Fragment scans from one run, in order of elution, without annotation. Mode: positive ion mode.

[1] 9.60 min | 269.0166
269.016 5
251.200 3
161.009 3
145.014 2
144.006 19
142.999 4
135.117 2
129.037 10
121.101 3
116.983 3
113.042 100
112.034 6
111.026 6
104.983 7
101.042 4
95.086 2
81.070 2
67.055 2

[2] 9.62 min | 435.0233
435.022 11
346.017 16
345.008 100
257.010 24
216.979 27
215.971 7
185.006 38
169.030 5
153.035 15
152.027 5
151.019 16
129.037 5
113.042 8
111.996 11
97.065 5

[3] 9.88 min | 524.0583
388.986 32
348.956 7
330.942 8
267.001 21
258.940 8
235.028 35
168.928 8
163.025 18
161.009 10
145.014 22
136.955 16
131.053 25
130.045 8
129.037 19
113.042 100
111.026 7
104.983 19
97.065 14

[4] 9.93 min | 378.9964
379.000 11
338.342 9
333.159 8
315.146 7
305.985 22
288.984 24
241.033 31
216.979 63
215.972 13
201.002 6
185.007 100
151.019 34
113.042 8
111.996 38
89.978 5

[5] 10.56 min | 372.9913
219.034 3
171.084 4
168.927 20
147.030 8
145.014 17
136.955 36
131.053 2
129.037 6
115.058 2
114.050 3
113.042 100
106.998 8
104.983 34
97.065 6
91.021 3
75.027 3
73.011 18
69.070 3

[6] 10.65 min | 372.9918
282.978 3
219.034 3
203.056 3
176.987 3
168.927 31
147.030 11
145.014 17
136.955 33
131.053 4
129.037 9
114.050 3
113.042 100
106.998 5
104.983 36
101.042 3
97.065 8
74.097 4
73.011 12

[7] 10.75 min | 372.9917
219.033 5
187.061 3
171.084 5
168.927 18
147.030 9
145.014 23
136.955 31
131.053 3
129.037 7
114.050 4
113.042 100
112.034 3
106.998 3
104.983 23
97.065 6
74.097 3
73.011 13
69.070 4

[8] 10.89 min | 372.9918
194.997 3
171.084 3
168.927 28
147.030 10
145.014 22
136.955 39
131.053 4
129.037 7
115.058 3
114.050 4
113.042 100
106.998 11
104.983 37
101.042 3
97.065 4
91.021 3
73.011 18
69.070 3

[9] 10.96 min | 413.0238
282.938 5
194.997 10
176.987 5
147.030 5
145.014 46
131.053 6
130.045 4
129.037 8
114.050 6
113.042 100
113.003 6
112.034 9
111.026 4
104.983 6
101.042 7
97.065 5
73.011 4
69.070 6

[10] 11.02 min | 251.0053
251.006 12
187.061 3
176.986 26
145.014 6
133.065 67
114.050 10
113.042 100
104.983 6
99.026 3
81.070 2
79.055 2

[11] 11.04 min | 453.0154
453.015 23
363.002 23
322.970 100
289.991 5
259.027 6
257.011 5
248.952 6
242.040 9
216.979 36
215.971 4
185.007 88
182.992 5
153.035 17
151.019 14
145.014 6
113.042 16
111.995 16
102.967 5

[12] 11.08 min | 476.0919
194.997 18
179.003 7
171.084 16
147.030 9
145.014 36
136.955 18
131.053 6
129.037 20
118.998 11
116.983 7
115.058 17
113.042 100
112.035 6
104.983 19
101.042 10
97.065 12
73.011 13
69.071 7

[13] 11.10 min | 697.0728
522.063 6
445.042 29
413.070 71
380.089 25
345.007 46
340.058 100
339.051 23
301.035 28
295.987 5
273.038 5
145.015 5
133.976 5
113.042 26
69.070 26

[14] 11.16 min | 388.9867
348.150 3
267.002 2
235.028 9
201.041 3
163.025 11
161.010 7
136.955 21
129.037 30
113.042 7
106.999 3
104.983 8
101.043 6
91.055 3
91.022 2
74.097 3
73.011 8
69.070 100

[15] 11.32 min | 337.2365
337.236 100
319.225 15
291.125 6
275.236 9
249.182 13
205.792 5
167.068 14
129.863 4
125.021 14
106.978 6
104.983 13
81.070 5
69.070 5
67.055 7
57.070 5

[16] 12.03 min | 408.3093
266.172 28
250.178 90
248.162 8
236.163 9
221.175 26
206.151 20
199.143 4
192.136 13
188.939 4
178.121 15
164.105 13
150.089 15
136.074 10
122.058 10
108.042 5
95.035 5
94.027 38
81.019 100

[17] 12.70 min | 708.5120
663.452 14
607.392 30
551.330 43
495.267 100
439.203 64
383.142 49
327.078 15
152.941 6
59.050 8
57.070 24

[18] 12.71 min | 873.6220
455.313 91
441.298 100
333.236 8
184.919 7
105.125 7
105.006 6
59.050 11
57.019 6

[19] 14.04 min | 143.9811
143.981 10
130.960 2
120.965 100
116.972 3
102.955 22
98.060 2
88.023 7
80.035 4
79.018 15
70.013 6
61.928 14

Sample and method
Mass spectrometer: Q Exactive
Sample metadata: method: reverse phase C18, positive ESI, Q Exactive; material: Onions; extract: methanol-water 4:1
Title: Burger ingredients common human diet
Repository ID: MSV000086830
